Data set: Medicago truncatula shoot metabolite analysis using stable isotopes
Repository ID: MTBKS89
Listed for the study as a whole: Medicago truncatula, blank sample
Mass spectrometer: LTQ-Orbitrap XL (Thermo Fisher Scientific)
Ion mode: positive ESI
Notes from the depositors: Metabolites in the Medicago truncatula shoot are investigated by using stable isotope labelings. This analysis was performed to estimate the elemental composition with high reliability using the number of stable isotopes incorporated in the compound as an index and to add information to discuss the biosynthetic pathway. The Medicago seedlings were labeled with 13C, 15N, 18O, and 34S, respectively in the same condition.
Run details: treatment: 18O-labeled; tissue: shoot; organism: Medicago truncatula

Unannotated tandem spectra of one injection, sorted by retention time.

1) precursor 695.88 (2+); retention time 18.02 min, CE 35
351.19:382 393.45:321 480.15:373 492.49:225 593.48:502 664.54:999 665.65:383 666.54:422 686.97:711 687.82:766 792.64:392 893.62:669 894.71:436 895.72:355

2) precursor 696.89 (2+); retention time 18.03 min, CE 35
351.23:267 393.46:302 480.27:347 593.49:408 595.50:214 664.54:861 665.62:399 666.53:428 687.20:999 688.13:695 792.61:312 893.62:646 894.67:289 895.62:358

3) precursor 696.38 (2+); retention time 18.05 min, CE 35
351.25:197 393.42:248 480.18:287 593.48:328 664.55:815 665.47:278 666.40:325 687.22:999 688.03:415 792.60:267 794.66:166 893.57:577 894.64:290 895.67:276

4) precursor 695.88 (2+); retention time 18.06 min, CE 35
351.24:179 393.35:238 480.24:210 492.37:159 593.46:439 599.24:154 664.51:928 665.48:209 678.25:190 687.22:999 792.53:292 893.63:624 894.63:197 1123.67:159

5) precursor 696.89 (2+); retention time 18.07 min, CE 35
351.26:343 393.49:280 480.16:361 593.47:435 664.56:999 665.60:478 666.51:475 678.73:244 687.21:910 688.21:948 792.59:306 893.63:683 894.70:333 895.64:356

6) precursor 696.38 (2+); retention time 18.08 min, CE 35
351.22:304 393.39:264 480.13:390 593.46:461 599.27:217 664.44:999 665.53:401 666.53:351 687.17:995 688.05:398 792.59:366 893.65:594 894.64:292 895.67:339

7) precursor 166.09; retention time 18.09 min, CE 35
120.04:999 149.01:65

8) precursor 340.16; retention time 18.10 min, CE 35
248.97:999 304.60:257 322.83:205

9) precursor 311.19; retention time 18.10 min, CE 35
114.10:181 115.10:52 181.11:218 251.22:166 252.22:59 269.21:47 294.17:999

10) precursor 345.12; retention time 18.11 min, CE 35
125.04:45 126.95:56 185.12:82 227.17:369 229.10:220 241.23:447 245.25:127 259.22:200 271.12:824 283.23:45 289.21:437 301.22:999 327.23:112 328.42:57

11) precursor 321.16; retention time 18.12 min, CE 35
279.24:999 286.20:629 303.23:161 304.16:287

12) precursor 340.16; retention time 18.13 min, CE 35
248.94:999 304.13:52 304.76:220 322.30:78 322.92:143

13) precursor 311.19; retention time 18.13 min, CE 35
114.03:185 115.10:65 181.14:218 251.23:180 252.24:57 269.19:43 294.22:999

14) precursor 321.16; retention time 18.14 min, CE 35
279.19:999 286.23:596 303.22:155 304.14:293

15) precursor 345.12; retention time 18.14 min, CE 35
126.93:41 185.18:67 227.20:353 229.15:264 241.13:453 245.17:113 259.24:171 271.13:731 283.27:65 289.08:374 301.19:999 327.28:97

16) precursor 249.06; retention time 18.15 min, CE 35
127.08:300 145.00:357 203.16:65 212.88:86 221.05:59 228.52:40 231.04:999 232.09:50 240.32:62

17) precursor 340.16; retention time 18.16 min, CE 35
248.97:999 304.71:225 322.73:230

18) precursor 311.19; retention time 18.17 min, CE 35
114.05:169 115.12:50 181.06:248 251.22:169 252.19:62 269.21:41 293.34:46 294.21:999

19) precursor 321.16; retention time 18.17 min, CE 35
279.24:999 286.19:595 303.34:204 304.15:244

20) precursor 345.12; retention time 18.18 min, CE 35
185.04:97 227.16:340 229.09:212 241.13:459 245.14:147 259.10:210 271.10:800 283.28:67 289.24:464 299.18:47 301.18:999 327.20:170 328.33:94 335.94:67

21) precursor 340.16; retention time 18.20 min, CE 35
248.97:999 304.75:186 322.70:175

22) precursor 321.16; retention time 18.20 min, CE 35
279.22:999 286.23:595 303.43:207 304.20:232

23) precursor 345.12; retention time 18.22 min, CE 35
185.10:78 227.07:243 228.07:191 229.16:140 241.18:300 245.25:112 259.21:134 271.09:677 289.20:340 299.10:104 301.19:999 326.54:120 327.23:342 328.35:123

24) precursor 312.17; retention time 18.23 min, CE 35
114.09:72 163.01:85 181.10:93 251.31:68 293.42:61 294.42:688 295.07:999

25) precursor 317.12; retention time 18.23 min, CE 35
155.05:515 185.06:999 203.07:506 271.17:45 297.21:81 299.16:253 300.21:132

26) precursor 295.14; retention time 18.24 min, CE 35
120.07:219 126.95:82 133.08:82 145.13:262 163.00:439 166.16:999 223.58:92 258.91:97 277.21:155 278.16:98

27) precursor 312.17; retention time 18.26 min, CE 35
163.03:57 293.65:44 294.32:183 294.95:999

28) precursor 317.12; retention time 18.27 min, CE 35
155.05:441 185.04:999 203.06:430 299.12:153 300.16:89

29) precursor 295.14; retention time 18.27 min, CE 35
120.05:223 127.00:71 133.00:70 145.02:205 162.96:362 166.07:999 259.01:83 277.01:114 278.18:88

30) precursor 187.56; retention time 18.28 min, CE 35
145.96:160 167.06:733 175.92:999

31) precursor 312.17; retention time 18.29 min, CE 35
162.98:51 294.89:999

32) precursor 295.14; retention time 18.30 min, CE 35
120.14:225 127.10:56 132.96:67 145.10:170 150.19:41 163.03:291 166.21:999 258.91:68 277.26:102 278.16:94

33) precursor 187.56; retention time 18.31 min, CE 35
114.99:69 124.93:49 143.02:49 145.97:320 167.06:727 169.14:66 175.85:999

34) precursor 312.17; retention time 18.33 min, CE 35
163.02:44 294.88:999

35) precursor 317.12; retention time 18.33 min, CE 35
155.05:464 156.10:54 185.12:999 203.13:443 271.19:40 296.55:41 297.21:85 298.46:47 299.21:270 301.08:60 305.05:45

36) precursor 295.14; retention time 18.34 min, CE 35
120.05:201 127.09:44 133.02:50 145.01:123 150.10:249 162.94:248 166.06:999 249.14:61 259.15:54 277.20:139 278.25:70 279.28:44

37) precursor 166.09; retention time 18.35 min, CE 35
120.04:999 149.00:56

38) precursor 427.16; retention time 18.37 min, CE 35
150.09:42 295.21:999 409.28:86

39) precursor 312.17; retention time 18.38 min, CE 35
162.95:76 271.17:63 282.29:59 284.19:73 288.97:41 294.38:449 295.00:999 302.89:77

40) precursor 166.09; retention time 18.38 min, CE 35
120.03:999 149.05:61

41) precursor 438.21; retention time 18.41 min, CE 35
241.17:283 259.04:296 378.88:41 390.20:43 391.92:185 393.10:51 394.19:40 402.59:415 403.21:999 416.20:135 419.42:55 420.28:173 421.25:165 422.48:41

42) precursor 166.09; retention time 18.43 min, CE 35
120.07:999 124.05:50 149.13:58

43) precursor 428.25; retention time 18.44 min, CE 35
135.08:180 173.15:210 191.20:266 193.11:999 211.14:192 229.09:318 231.09:176 266.20:190 353.14:291 384.32:174 391.22:152 393.13:219 407.98:481 410.13:354

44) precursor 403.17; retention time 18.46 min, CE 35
133.04:217 165.09:77 167.11:649 205.14:68 223.17:106 241.05:999 385.13:47

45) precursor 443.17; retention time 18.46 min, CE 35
201.11:185 203.05:401 259.20:999 281.16:865 327.21:361 328.28:244 335.21:422 397.10:156 410.31:371 411.29:203 424.10:225 425.23:736 428.25:421 433.28:215

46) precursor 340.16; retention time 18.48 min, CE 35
248.98:999 266.77:43 304.95:42

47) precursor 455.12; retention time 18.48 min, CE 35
185.15:79 267.23:99 311.17:195 329.22:999 353.27:119 393.31:588 395.20:607 437.20:109

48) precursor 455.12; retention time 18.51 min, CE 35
185.08:82 267.10:101 311.15:190 329.18:999 353.24:105 393.24:588 395.17:614 437.30:102

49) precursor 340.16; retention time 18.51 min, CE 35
248.95:999 304.77:53

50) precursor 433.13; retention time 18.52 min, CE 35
126.99:999 128.02:118 128.97:359 290.94:77 309.04:72

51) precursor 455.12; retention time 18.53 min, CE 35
185.09:93 267.11:111 311.18:188 329.18:999 353.17:112 393.20:588 395.19:599 437.16:92

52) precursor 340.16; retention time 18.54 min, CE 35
248.90:999 266.84:43 304.85:50

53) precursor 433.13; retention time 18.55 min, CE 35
126.98:999 128.06:484 144.92:64 163.10:79 163.94:45 272.04:52 289.18:73 290.23:82 307.14:48 308.14:64

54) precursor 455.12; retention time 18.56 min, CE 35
185.14:84 267.15:110 311.17:206 329.19:999 353.16:107 393.14:593 395.18:656 437.29:105

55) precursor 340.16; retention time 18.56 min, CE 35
231.01:42 248.43:90 249.04:999 266.91:41 304.78:53

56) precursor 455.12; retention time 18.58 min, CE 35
185.10:95 267.19:120 311.26:188 329.13:999 353.10:80 393.22:572 395.14:622 437.21:129

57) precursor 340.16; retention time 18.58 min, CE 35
248.97:999 266.67:68 304.78:47

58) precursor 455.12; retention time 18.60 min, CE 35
185.17:87 267.24:112 311.25:194 329.15:999 353.26:112 393.22:595 395.20:633 437.28:122

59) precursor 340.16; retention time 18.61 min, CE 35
248.94:999 266.76:54 304.86:53

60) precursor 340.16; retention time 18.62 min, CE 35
248.97:999 266.89:44 304.71:64

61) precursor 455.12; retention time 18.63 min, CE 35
185.05:82 267.20:108 311.15:187 329.14:999 353.21:98 393.23:556 395.19:647 437.21:93

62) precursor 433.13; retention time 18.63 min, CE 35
126.99:999 128.04:128 129.10:282 162.93:52 289.17:41 291.10:54 308.64:44 417.07:57

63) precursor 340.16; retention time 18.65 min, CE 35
248.92:999 266.83:40 304.86:50

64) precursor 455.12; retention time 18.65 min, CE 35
185.06:111 267.26:139 311.18:228 329.22:999 353.14:118 393.23:631 395.24:688 437.26:128

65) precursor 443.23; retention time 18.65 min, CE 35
128.97:82 148.81:164 240.94:115 258.97:437 260.44:77 261.21:66 276.93:113 280.99:225 291.07:70 294.92:999 310.96:313 315.00:84 422.87:223 425.16:83

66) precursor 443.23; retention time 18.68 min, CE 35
128.94:85 149.06:142 241.15:80 258.93:485 261.00:130 277.02:106 280.88:238 290.95:84 294.98:999 311.07:300 314.93:101 422.07:90 422.83:241 425.12:105

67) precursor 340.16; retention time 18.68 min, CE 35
248.96:999 266.54:62 304.95:44

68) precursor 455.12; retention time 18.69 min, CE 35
185.06:85 267.17:107 311.24:206 329.17:999 353.27:86 393.25:558 395.30:583 437.29:144

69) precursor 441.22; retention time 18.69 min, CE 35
259.13:465 278.93:249 294.89:999 309.11:288 329.16:226 379.12:417 381.38:230 394.17:155 395.30:245 409.14:208 420.47:170 421.31:177 422.32:174 423.11:512

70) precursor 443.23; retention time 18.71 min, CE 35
127.06:113 148.95:274 240.98:119 258.98:587 277.10:122 280.80:268 290.86:153 294.28:124 295.02:999 310.98:454 322.81:114 399.12:231 422.80:402 425.30:292

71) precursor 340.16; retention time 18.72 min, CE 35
248.98:999 266.59:60 304.73:61 320.20:44 322.24:43

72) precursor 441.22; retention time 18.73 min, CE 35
295.14:236 297.16:166 326.20:149 329.24:498 339.08:134 379.23:999 381.23:693 395.15:235 396.28:188 397.34:181 409.13:178 421.05:227 423.14:607 424.30:168

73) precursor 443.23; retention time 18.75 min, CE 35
258.88:305 281.02:220 294.89:833 310.98:665 323.22:485 331.32:257 341.16:187 379.30:253 381.33:353 383.04:857 399.31:999 423.01:383 425.21:645 426.18:240

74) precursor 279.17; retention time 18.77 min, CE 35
114.08:145 115.11:126 149.07:59 219.15:202 220.18:106 262.15:999 263.23:162

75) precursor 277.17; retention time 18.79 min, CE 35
114.07:140 115.07:101 147.04:41 217.16:176 218.18:60 235.25:52 260.14:999

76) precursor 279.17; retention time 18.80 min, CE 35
114.04:153 115.06:114 149.08:51 219.23:211 220.23:90 237.22:47 262.16:999 263.19:146

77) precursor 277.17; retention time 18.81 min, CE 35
114.06:119 115.03:98 217.22:160 218.28:57 235.15:44 260.21:999

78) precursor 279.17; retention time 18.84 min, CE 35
114.07:146 115.06:115 149.06:47 219.20:197 220.23:95 237.20:50 262.21:999 263.31:157

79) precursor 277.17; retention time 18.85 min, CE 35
114.11:139 115.04:98 217.19:166 218.27:51 235.22:53 260.16:999

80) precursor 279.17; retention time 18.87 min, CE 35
114.12:163 115.07:135 149.05:63 219.15:185 220.24:108 237.15:64 261.31:55 262.26:999 263.29:184

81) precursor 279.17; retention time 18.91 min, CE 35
114.07:165 115.05:125 149.07:79 167.05:51 219.26:192 220.16:111 237.08:106 260.21:59 261.51:133 262.20:999 263.21:170

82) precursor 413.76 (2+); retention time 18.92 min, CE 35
185.09:60 251.16:53 257.33:422 268.12:65 296.14:267 301.19:226 314.09:195 367.27:77 394.56:56 395.20:115 396.26:77 404.77:674 506.24:80 513.45:999

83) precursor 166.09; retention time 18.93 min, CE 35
120.04:999 149.09:63

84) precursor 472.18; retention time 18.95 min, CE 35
202.08:45 234.16:85 309.26:59 319.15:255 341.28:98 349.03:110 350.99:999 440.19:555 454.19:46

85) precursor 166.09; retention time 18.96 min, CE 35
120.02:999 124.01:42 149.09:57

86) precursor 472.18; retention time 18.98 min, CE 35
202.02:44 234.14:84 309.34:55 319.18:223 341.26:87 349.07:87 351.01:999 440.18:456

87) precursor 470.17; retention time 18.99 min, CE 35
232.09:40 234.20:68 307.17:53 317.26:259 339.21:97 349.05:999 438.21:528 450.25:53 452.30:75

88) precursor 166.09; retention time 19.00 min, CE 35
120.03:999 149.02:55

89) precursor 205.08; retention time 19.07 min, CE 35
187.26:107 188.06:999

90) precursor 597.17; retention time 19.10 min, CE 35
459.12:323 477.16:116 501.23:53 513.12:83 525.15:56 531.16:158 543.27:67 561.20:247 579.11:999

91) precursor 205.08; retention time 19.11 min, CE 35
187.28:127 188.03:999
